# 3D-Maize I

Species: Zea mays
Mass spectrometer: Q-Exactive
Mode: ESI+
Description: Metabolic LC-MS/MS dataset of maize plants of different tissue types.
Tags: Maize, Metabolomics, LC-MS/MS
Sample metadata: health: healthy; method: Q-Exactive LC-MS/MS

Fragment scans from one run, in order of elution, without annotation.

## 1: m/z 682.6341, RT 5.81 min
strong (>30%): 262.253 280.263 664.623 665.627
medium (5-30%): 81.071 83.087 91.055 95.087 97.102 109.103 119.087 121.103 133.103 245.230 263.261 281.272 298.274 384.388 387.257 646.614 647.629 666.646

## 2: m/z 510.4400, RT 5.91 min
strong (>30%): 89.060 133.088
medium (5-30%): 83.087 85.077 85.103 87.093 95.087 97.103 109.102 177.115 283.180 447.351 493.421
weak (<5%): 123.118 288.980 304.693 507.299

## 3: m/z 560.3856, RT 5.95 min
strong (>30%): 347.140 403.203 404.207 459.266 515.329
medium (5-30%): 197.036 291.078 348.144 403.154 460.268 516.332
weak (<5%): 215.049 292.086 405.218 461.284 517.348

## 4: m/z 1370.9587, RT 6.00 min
strong (>30%): 439.203 495.266 551.328 607.391 663.453
medium (5-30%): 383.140 440.206 496.269 552.332 608.394 664.457 708.511
weak (<5%): 327.077 384.143 665.459 709.514

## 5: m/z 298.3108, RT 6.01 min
strong (>30%): 298.311
weak (<5%): 81.071 83.087 87.045 88.077 89.061 91.924 95.087 97.102 102.092 103.040 116.109 123.093 133.088 135.119 186.224 191.187 245.227 265.218 281.219 283.178 283.267

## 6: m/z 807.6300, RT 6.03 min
strong (>30%): 100.112 145.170
medium (5-30%): 146.173 262.252 304.263
weak (<5%): 81.071 101.116 305.271 306.285 628.607

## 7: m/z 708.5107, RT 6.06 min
strong (>30%): 383.140 439.203 495.266 496.269 551.328 607.391 663.453
medium (5-30%): 327.078 384.144 440.206 552.332 608.394 664.457
weak (<5%): 328.081 441.210 497.272 553.335 609.399 665.458

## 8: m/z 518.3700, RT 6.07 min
strong (>30%): 305.129 361.192 417.255 473.315
medium (5-30%): 85.077 87.093 249.072 306.138 362.197 418.267 474.330
weak (<5%): 95.087 97.078 107.086 109.102 140.048 143.017 251.757 272.806 347.180 448.247 473.400

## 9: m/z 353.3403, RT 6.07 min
strong (>30%): 81.071 83.087 95.018 95.087 97.103 109.103 123.119 312.327
medium (5-30%): 79.022 85.066 93.038 93.071 107.087 111.118 121.103 131.090 135.118 151.150 163.150 313.297 313.333 335.301

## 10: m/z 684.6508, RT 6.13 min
strong (>30%): 264.268 282.279 300.289 666.640 667.643
medium (5-30%): 81.071 86.061 95.087 109.102 123.119 252.271 265.276 283.282 388.259 648.642 649.645
weak (<5%): 83.087 135.118 265.253 301.297 387.255 668.657

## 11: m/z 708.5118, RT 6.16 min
strong (>30%): 439.204 495.266 496.269 551.328 607.391 608.394 663.453
medium (5-30%): 327.078 383.141 384.145 440.207 552.331 595.472 664.458
weak (<5%): 81.071 93.071 383.096 495.199 497.280 553.342 609.409 665.472

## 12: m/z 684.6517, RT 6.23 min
strong (>30%): 264.273 282.279 300.290 666.637 667.643
medium (5-30%): 81.071 83.087 86.061 95.087 109.102 252.273 265.255 265.277 270.283 283.282 341.275 387.259 648.641 649.644
weak (<5%): 93.071 388.261 684.659

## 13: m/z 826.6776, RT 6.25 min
strong (>30%): 262.253
medium (5-30%): 81.071 95.087 250.254 263.256 280.268 628.605 629.620 646.625
weak (<5%): 93.071 94.066 105.071 119.086 121.103 133.103 262.227 647.625 808.674

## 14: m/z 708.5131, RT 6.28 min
strong (>30%): 383.141 439.203 495.266 496.266 551.330 595.470 607.390 663.455
medium (5-30%): 81.071 85.077 93.071 95.087 107.087 121.103 134.983 327.081 384.148 440.214 552.331 597.489 608.398 664.470

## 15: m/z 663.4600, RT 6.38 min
strong (>30%): 439.204 495.266 551.328 552.332 607.392 663.452
medium (5-30%): 87.046 190.110 289.101 327.084 345.168 383.148 440.213 496.279 608.397
weak (<5%): 130.087 245.905 550.827 553.346 650.179

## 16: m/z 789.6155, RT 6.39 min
strong (>30%): 789.612
medium (5-30%): 184.075 519.268 639.550 640.558
weak (<5%): 85.077 87.045 87.113 128.120 129.872 177.227 198.976 519.192 612.678 652.494

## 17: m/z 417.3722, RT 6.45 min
strong (>30%): 417.371
medium (5-30%): 87.045 202.110
weak (<5%): 80.021 81.071 83.087 95.087 108.089 109.102 215.056 366.961

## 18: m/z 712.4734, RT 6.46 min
strong (>30%): 423.180 479.234 535.296 536.311 591.360 592.375 647.422 648.429
medium (5-30%): 95.087 367.116 368.117 424.181 453.195 480.244 509.254 527.266 565.324 583.324 599.514 639.392 649.431 696.463

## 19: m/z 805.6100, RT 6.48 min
strong (>30%): 304.265 805.607
medium (5-30%): 85.077 112.089 146.983 305.274 405.306 407.481 640.572 720.391
weak (<5%): 85.072 95.087 143.043 200.962 235.795 266.839 281.729

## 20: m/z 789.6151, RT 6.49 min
strong (>30%): 789.615
weak (<5%): 91.927 107.087 184.075 198.976 203.815 208.826 336.165 364.370 393.706 614.376 639.556 640.559 720.550 737.765 787.631

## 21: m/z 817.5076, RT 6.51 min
strong (>30%): 591.496 592.497
medium (5-30%): 96.016 222.751 353.271 371.261 432.344 503.605 579.290 593.520
weak (<5%): 109.908 291.365

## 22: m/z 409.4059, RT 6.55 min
strong (>30%): 81.071 83.087 95.086 97.103 109.103 111.118 343.221 409.403
medium (5-30%): 85.066 85.102 87.045 89.061 90.978 107.087 121.102 123.118 135.118 137.134 148.983 179.077

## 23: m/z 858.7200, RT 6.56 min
strong (>30%): 262.253 280.263 678.640 679.646 790.633
medium (5-30%): 91.927 95.087 109.102 135.119 165.030 198.977 263.238 298.278 397.876 642.629 660.644 696.663 789.633 791.630
weak (<5%): 81.071 85.066

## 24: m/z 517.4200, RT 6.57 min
strong (>30%): 517.423
medium (5-30%): 85.077 87.093 109.103 307.112
weak (<5%): 250.942 448.153 455.210

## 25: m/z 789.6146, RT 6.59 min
strong (>30%): 789.611
medium (5-30%): 91.927 198.976 640.558
weak (<5%): 112.088 185.804 195.007 427.252 469.449 702.516

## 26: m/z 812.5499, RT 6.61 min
strong (>30%): 313.273 551.504
medium (5-30%): 81.071 83.087 85.102 95.086 239.240 314.277 539.299 552.518
weak (<5%): 82.999 97.102 109.103 123.118 165.093 168.912 184.075 193.020 257.250 384.873 441.799 465.260

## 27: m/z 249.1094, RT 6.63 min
strong (>30%): 81.071 87.045 124.088 137.083 161.084 179.095 249.113
medium (5-30%): 79.056 147.120 153.987 170.031

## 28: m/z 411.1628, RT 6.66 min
strong (>30%): 411.163
medium (5-30%): 87.045 188.092 343.222 345.169 395.397
weak (<5%): 81.071 83.087 87.040 95.087 97.102 102.938 109.103 123.118 148.984 294.231 304.265 313.302 344.229 346.966

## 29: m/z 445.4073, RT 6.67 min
strong (>30%): 445.404
weak (<5%): 83.087 91.924 95.086

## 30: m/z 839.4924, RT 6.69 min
strong (>30%): 583.255 839.493
medium (5-30%): 87.045 198.968 226.953 270.990 288.999 329.034 441.663 584.266 731.630
weak (<5%): 120.938 163.004 204.780 208.220 412.772
